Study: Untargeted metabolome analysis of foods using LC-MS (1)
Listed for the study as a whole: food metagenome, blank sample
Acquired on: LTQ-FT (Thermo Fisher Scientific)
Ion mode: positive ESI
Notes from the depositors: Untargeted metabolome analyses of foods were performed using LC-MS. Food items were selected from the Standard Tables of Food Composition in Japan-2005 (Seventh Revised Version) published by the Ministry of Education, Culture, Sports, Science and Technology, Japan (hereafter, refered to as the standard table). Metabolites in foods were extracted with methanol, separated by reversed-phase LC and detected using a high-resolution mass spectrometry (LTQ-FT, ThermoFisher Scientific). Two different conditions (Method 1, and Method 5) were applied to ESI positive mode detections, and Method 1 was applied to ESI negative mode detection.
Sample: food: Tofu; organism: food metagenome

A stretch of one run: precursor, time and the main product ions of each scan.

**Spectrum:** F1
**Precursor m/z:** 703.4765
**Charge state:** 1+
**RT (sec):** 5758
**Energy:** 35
mz	RelativeIntensity %
353.347	100
373.371	96
409.321	90
685.310	82
317.309	70
407.340	31
686.323	22
545.482	17
633.769	13
374.358	12
351.160	12
644.557	11
653.483	10
603.524	9

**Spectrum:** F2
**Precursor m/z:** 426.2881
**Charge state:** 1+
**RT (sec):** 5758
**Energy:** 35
mz	RelativeIntensity %
408.142	100
339.219	27
409.238	13
281.306	12
381.114	8
411.285	8
241.744	6
397.795	6
125.158	5
313.255	5
364.446	5
394.452	4
217.148	4
212.860	4

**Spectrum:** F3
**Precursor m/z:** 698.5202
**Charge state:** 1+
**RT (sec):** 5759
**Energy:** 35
mz	RelativeIntensity %
680.391	100
271.185	55
601.454	51
663.593	51
662.270	49
559.395	47
272.953	39
628.470	32
666.463	30
681.556	29
576.404	27
207.071	25
272.266	25
654.440	25

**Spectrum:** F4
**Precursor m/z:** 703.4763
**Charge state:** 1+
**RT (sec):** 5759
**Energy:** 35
mz	RelativeIntensity %
409.405	100
685.262	85
373.203	74
353.293	65
317.339	45
686.358	30
545.741	18
407.483	17
603.594	16
503.432	10
589.793	9
632.010	9
374.170	8
567.959	8

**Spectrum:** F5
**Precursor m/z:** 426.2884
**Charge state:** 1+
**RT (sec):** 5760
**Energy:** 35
mz	RelativeIntensity %
408.164	100
391.271	13
281.029	13
380.432	12
339.230	12
357.104	12
408.852	11
377.047	9
378.205	8
239.024	7
352.686	6
354.363	6
295.994	6
336.207	5

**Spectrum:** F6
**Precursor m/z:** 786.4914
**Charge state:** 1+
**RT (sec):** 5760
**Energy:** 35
mz	RelativeIntensity %
668.434	100
768.464	66
750.543	53
627.526	18
545.385	16
645.067	16
725.602	10
767.775	9
351.216	8
503.492	6
643.006	5
700.421	5
670.656	5
628.432	5

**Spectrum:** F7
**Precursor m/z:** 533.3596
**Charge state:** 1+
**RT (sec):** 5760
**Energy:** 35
mz	RelativeIntensity %
277.136	100
515.230	100
487.309	44
231.033	19
166.034	19
232.126	19
497.305	17
295.174	13
469.314	11
368.229	9
186.167	5
249.161	4
491.993	4
498.596	4

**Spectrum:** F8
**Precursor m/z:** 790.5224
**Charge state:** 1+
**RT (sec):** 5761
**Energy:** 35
mz	RelativeIntensity %
772.381	100
754.360	78
654.522	35
672.299	28
632.441	26
631.701	12
736.447	11
614.526	10
613.569	8
491.320	6
773.396	5
649.552	5
648.593	3
770.988	2

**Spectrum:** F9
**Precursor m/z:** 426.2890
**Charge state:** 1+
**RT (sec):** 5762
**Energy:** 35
mz	RelativeIntensity %
408.115	100
339.394	55
389.363	43
395.326	43
390.771	42
357.149	37
299.100	30
267.130	25
408.871	23
409.473	19
261.152	17
249.067	16
253.206	13
188.836	12

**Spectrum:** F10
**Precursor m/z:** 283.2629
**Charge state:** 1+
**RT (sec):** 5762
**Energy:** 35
mz	RelativeIntensity %
265.212	100
247.227	43
135.134	11
224.861	10
149.082	8
171.151	7
165.154	6
239.243	6
100.929	5
120.959	5
177.214	4
109.063	4
143.078	3
162.998	3

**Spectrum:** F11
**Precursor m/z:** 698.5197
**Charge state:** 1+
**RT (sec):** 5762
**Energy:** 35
mz	RelativeIntensity %
601.520	100
681.165	84
587.494	62
491.387	32
663.235	32
558.234	28
641.688	26
527.550	23
272.129	22
598.841	19
592.474	19
595.311	17
432.354	15
525.477	15

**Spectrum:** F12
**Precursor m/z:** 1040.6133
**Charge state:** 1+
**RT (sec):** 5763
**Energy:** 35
mz	RelativeIntensity %
1023.398	100
919.342	21
477.282	14
1022.611	9
935.597	9
829.180	8
329.319	7
567.536	6
353.136	5
445.009	5
315.145	4
883.868	3
696.889	3
311.290	3

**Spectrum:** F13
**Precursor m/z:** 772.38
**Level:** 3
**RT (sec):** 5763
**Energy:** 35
mz	RelativeIntensity %
631.533	100
754.617	57
613.626	16
491.514	10
277.164	5
654.226	5
319.286	3
736.770	3
337.610	2

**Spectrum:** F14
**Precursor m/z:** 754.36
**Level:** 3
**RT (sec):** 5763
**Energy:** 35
mz	RelativeIntensity %
613.482	100
736.645	13
264.225	4
276.986	3
491.860	3

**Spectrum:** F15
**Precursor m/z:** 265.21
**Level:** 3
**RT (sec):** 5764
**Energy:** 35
mz	RelativeIntensity %
247.263	100
95.089	10
163.033	9
149.136	6
96.969	5
177.263	5
109.109	5
191.325	5
110.989	5
203.273	4
139.223	4
80.956	3
204.939	3
121.105	3

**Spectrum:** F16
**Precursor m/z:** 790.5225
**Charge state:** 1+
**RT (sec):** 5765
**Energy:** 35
mz	RelativeIntensity %
772.447	100
754.424	78
654.414	42
632.309	28
672.446	21
631.620	19
771.793	16
614.461	16
613.583	9
736.562	8
491.376	8
531.433	5
753.652	4
671.787	4

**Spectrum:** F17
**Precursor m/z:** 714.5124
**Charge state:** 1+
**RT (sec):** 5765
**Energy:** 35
mz	RelativeIntensity %
561.453	100
661.383	61
547.508	48
506.364	46
546.490	38
543.479	35
628.566	33
679.717	31
679.092	31
579.372	30
697.054	30
507.346	26
615.637	26
367.423	26

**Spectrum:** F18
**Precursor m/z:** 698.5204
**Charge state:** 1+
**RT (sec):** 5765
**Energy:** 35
mz	RelativeIntensity %
681.525	100
683.978	77
469.404	69
336.230	35
588.620	32
601.399	29
645.726	23
264.999	22
573.432	15

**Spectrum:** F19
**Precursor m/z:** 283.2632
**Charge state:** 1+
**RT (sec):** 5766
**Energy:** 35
mz	RelativeIntensity %
265.225	100
247.221	45
199.197	9
225.061	7
165.125	7
149.034	7
207.058	6
123.115	6
135.102	5
163.213	4
177.206	4
95.052	4
124.973	4
239.027	3

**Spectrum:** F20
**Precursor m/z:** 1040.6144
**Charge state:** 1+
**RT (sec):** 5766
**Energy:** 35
mz	RelativeIntensity %
1023.359	100
919.401	48
329.346	12
962.447	9
567.273	8
463.132	7
415.304	7
521.101	7
441.326	7
297.073	5
699.281	5
477.353	5
875.053	4
445.230	4

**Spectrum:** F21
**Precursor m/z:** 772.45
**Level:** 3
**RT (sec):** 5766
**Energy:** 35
mz	RelativeIntensity %
631.483	100
754.355	81
613.417	11
654.310	9
541.897	6
736.665	4
713.641	2
337.580	2
277.224	2

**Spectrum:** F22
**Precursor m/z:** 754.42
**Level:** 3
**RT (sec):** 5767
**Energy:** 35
mz	RelativeIntensity %
613.625	100
736.535	17
491.557	8
264.085	7
473.884	5
716.232	5

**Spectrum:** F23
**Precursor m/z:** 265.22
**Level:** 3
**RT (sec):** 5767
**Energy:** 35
mz	RelativeIntensity %
247.134	100
135.058	18
164.991	12
168.939	9
191.160	8
123.029	8
163.338	6
207.404	6
177.271	6
83.117	6
149.284	6
229.410	5
111.080	5
224.467	5

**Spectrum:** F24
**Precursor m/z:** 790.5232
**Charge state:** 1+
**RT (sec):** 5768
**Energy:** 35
mz	RelativeIntensity %
772.397	100
754.335	77
654.522	34
632.464	26
672.454	21
631.564	19
614.367	14
491.479	10
613.437	10
531.455	7
736.513	6
773.342	4

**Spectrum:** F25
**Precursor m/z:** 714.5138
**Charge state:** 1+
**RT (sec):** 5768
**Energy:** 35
mz	RelativeIntensity %
579.226	100
561.348	78
535.622	64
661.577	56
679.700	55
426.794	35
575.211	31
507.317	29
647.726	26
677.634	23
646.346	23
682.661	22
610.596	22
678.383	21

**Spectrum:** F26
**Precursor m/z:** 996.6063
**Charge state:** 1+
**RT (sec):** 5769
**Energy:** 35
mz	RelativeIntensity %
979.351	100
875.315	22
353.060	10
373.351	9
523.026	5
874.686	5
397.212	5
699.372	4
878.799	4
611.404	4
621.107	4
593.118	4
935.509	3
329.011	3

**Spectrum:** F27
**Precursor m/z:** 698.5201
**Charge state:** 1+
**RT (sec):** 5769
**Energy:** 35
mz	RelativeIntensity %
681.359	100
443.481	22
663.025	18
664.785	16
558.160	15
585.540	14
635.141	13
681.964	13
595.389	11
641.463	11
537.548	11
610.307	10
601.549	10
221.071	9

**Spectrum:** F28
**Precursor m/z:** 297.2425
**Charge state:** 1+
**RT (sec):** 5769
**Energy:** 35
mz	RelativeIntensity %
279.180	100
239.228	12
197.127	7
138.964	6
221.283	4
237.274	4
261.294	3
211.118	2
253.301	2

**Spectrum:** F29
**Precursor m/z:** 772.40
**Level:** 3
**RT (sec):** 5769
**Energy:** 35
mz	RelativeIntensity %
631.486	100
754.593	62
613.463	23
491.536	18
614.501	9
632.389	6
503.551	5
351.523	4
337.289	3
736.934	3
692.814	2
515.526	2

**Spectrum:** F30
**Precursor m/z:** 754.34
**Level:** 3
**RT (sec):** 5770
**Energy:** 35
mz	RelativeIntensity %
613.489	100
491.764	4
656.695	4
736.864	4
481.559	4
736.147	3
264.012	2
491.136	2

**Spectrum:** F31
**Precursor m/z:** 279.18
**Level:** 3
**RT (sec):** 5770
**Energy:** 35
mz	RelativeIntensity %
221.200	100
261.248	32
237.322	25
203.107	23
182.965	19
97.014	14
235.215	7
187.472	4
135.080	4
120.922	3
216.932	3
165.044	3
223.390	3
233.374	3

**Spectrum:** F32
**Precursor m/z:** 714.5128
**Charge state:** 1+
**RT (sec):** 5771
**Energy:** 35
mz	RelativeIntensity %
561.419	100
543.595	95
661.524	85
679.410	69
506.485	51
579.503	49
643.535	44
628.738	44
461.562	36
545.754	36
578.760	34
625.590	33
646.493	32
615.891	29

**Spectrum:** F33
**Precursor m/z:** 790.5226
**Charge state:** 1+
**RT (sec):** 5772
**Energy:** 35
mz	RelativeIntensity %
773.485	100
755.431	96
772.486	36
632.341	28
654.495	24
673.328	23
754.402	23
655.563	21
614.566	19
633.331	15
672.299	8
492.335	7
737.562	7
531.250	6

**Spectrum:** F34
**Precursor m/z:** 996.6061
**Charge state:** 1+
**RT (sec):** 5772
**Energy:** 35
mz	RelativeIntensity %
979.509	100
875.338	49
477.350	20
329.252	15
935.433	12
373.198	7
978.877	7
961.061	7
415.227	7
978.191	7
787.789	6
485.231	6
479.308	6
441.008	5

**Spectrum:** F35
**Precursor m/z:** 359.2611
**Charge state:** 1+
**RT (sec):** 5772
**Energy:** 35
mz	RelativeIntensity %
341.299	100
251.267	27
265.316	10
247.214	6
233.279	4
315.341	3

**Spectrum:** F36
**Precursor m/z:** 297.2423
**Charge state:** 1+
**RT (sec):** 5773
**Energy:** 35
mz	RelativeIntensity %
279.147	100
239.176	13
197.038	7
138.977	4
243.219	3
237.194	3
211.023	2
221.221	2

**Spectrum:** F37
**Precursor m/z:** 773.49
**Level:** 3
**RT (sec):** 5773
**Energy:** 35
mz	RelativeIntensity %
631.932	100
755.149	47
614.540	34
755.759	34
337.365	33
632.742	29
605.478	4

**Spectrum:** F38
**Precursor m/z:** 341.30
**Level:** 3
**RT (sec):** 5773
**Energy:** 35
mz	RelativeIntensity %
159.072	100
233.208	62
251.477	44
323.361	40
121.154	23
191.482	23
135.176	22
199.261	20
247.514	20
175.199	19
145.031	19
106.962	17
187.043	15
259.331	13

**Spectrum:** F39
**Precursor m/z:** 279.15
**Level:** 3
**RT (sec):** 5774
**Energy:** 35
mz	RelativeIntensity %
221.220	100
261.185	29
182.945	28
237.272	25
97.033	16
95.022	13
203.375	12
243.202	10
235.215	8
233.218	7
169.082	6
202.762	6
112.935	5
110.912	5

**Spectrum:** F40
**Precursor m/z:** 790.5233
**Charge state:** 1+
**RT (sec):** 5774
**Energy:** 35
mz	RelativeIntensity %
773.454	100
755.362	91
655.432	54
772.641	41
673.476	27
632.355	26
754.536	19
633.278	16
654.664	14
615.122	14
672.102	13
614.113	13
532.642	12
774.065	9

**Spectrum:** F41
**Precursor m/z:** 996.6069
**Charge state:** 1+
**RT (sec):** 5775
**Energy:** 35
mz	RelativeIntensity %
979.283	100
875.219	33
329.204	12
477.166	10
521.099	7
373.227	4
891.464	4
771.168	4
653.381	4
353.299	3
567.013	3
595.187	3
523.034	3
636.962	3

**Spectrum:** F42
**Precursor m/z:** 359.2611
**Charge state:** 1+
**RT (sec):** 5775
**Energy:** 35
mz	RelativeIntensity %
341.266	100
251.280	32
265.256	11
247.098	8
315.373	3
323.256	2

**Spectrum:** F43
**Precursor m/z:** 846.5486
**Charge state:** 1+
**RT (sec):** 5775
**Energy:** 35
mz	RelativeIntensity %
746.534	100
646.337	80
828.717	50
827.991	36
810.145	24
714.376	16
687.975	15
728.132	14
670.295	12
706.434	10
728.746	9
688.671	8
810.762	8
705.312	7

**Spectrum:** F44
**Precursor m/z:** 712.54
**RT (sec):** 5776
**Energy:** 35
mz	RelativeIntensity %
545.404	100
627.554	74
505.469	59
645.249	33
693.596	11
680.935	10
527.428	10
439.500	9
399.427	9
653.352	8
241.212	7
351.297	7
677.598	6
587.471	6

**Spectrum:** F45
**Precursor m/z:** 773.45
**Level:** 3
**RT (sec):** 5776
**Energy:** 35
mz	RelativeIntensity %
632.524	100
755.304	77
754.361	15
614.727	15
631.282	12
491.314	12
737.647	9
476.218	7
757.404	7
352.187	5
655.530	5
613.288	3
273.134	2

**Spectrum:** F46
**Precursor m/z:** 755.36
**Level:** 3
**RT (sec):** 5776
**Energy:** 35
mz	RelativeIntensity %
614.504	100
613.658	29
492.485	17
264.025	10
246.129	7
737.307	4
491.506	3

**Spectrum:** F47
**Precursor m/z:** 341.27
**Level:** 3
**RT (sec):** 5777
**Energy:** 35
mz	RelativeIntensity %
233.273	100
251.436	99
323.258	71
121.065	46
187.169	44
289.981	29
247.276	29
210.882	27
104.818	24
241.213	22
295.316	21
196.626	21
158.677	20
172.840	19

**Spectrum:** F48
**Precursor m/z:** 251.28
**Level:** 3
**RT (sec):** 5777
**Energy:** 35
mz	RelativeIntensity %
92.804	100
109.036	93
135.209	68
169.317	63
151.191	50
121.016	46
233.166	40
96.947	39
81.196	35
111.259	24
82.998	21
80.526	21
112.957	16
95.081	16

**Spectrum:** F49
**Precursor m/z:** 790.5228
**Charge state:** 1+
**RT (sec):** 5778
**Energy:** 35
mz	RelativeIntensity %
773.406	100
655.567	47
754.979	40
772.593	33
755.645	27
673.351	27
614.847	22
654.559	19
633.276	17
632.171	16
672.334	14
615.656	5
531.534	5
492.729	5

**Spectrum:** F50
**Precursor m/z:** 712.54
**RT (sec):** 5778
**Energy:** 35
mz	RelativeIntensity %
545.406	100
627.481	67
505.275	60
645.515	53
522.762	17
523.596	11
659.609	8
527.318	8
694.380	8
563.136	8
653.879	8
680.696	7
476.321	7
459.217	6

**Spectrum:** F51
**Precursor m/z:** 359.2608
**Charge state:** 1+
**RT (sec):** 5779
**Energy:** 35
mz	RelativeIntensity %
341.356	100
265.246	12
247.117	7
315.266	3

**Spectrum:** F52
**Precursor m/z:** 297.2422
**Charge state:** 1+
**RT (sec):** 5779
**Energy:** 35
mz	RelativeIntensity %
279.129	100
239.122	13
197.092	9
139.065	3
221.208	2

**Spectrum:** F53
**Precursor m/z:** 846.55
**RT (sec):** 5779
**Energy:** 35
mz	RelativeIntensity %
828.452	100
746.353	54
646.460	40
728.471	18
810.384	14
688.346	12
714.531	11
747.488	9
448.223	8
606.434	6
405.013	6
712.547	6
553.568	6
792.574	5

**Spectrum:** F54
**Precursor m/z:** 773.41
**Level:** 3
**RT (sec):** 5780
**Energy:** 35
mz	RelativeIntensity %
754.322	100
632.550	96
631.775	70
755.496	68
614.472	28
277.490	12
654.448	11
437.522	9
286.963	6
597.680	4
337.419	4
351.243	4
737.677	4
675.296	3

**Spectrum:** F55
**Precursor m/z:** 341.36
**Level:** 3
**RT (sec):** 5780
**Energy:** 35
mz	RelativeIntensity %
323.316	100
251.201	83
233.279	59
135.101	33
120.959	30
173.079	23
247.243	23
158.925	17
187.139	15
285.225	11
145.101	10
177.265	9
147.176	9
108.836	6

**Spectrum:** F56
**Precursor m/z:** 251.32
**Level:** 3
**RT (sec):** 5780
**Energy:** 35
mz	RelativeIntensity %
93.003	100
163.293	89
96.938	85
121.099	82
153.306	66
124.979	43
106.870	43
149.221	41
82.986	33
110.964	27
135.195	27
169.200	26
78.989	21
232.895	20

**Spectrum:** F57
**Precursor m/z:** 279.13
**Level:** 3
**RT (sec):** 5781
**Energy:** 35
mz	RelativeIntensity %
221.150	100
237.257	37
261.228	24
182.961	19
203.175	18
137.013	14
96.983	7
243.320	6
135.058	6
186.999	5
124.861	4
95.164	4
111.105	4
149.271	4

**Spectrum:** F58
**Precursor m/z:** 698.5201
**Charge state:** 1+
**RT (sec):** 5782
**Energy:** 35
mz	RelativeIntensity %
662.863	100
680.779	95
645.358	90
625.746	90
649.663	82
597.302	55
601.656	50
648.557	48
525.182	43
642.295	41
681.492	39
580.356	33
655.537	32
583.595	31

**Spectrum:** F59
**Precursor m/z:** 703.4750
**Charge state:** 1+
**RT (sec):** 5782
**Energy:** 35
mz	RelativeIntensity %
409.298	100
353.282	72
317.265	63
685.244	57
373.287	52
603.563	32
686.283	32
545.336	22
604.666	19
562.544	15
410.347	13
546.455	13
667.534	12
374.437	10

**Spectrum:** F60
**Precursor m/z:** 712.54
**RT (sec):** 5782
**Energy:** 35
mz	RelativeIntensity %
545.485	100
627.470	52
505.300	47
645.431	44
563.394	10
694.820	8
685.249	6
562.375	5
559.749	4
535.081	4
523.383	4
662.983	3
577.288	3
691.651	3
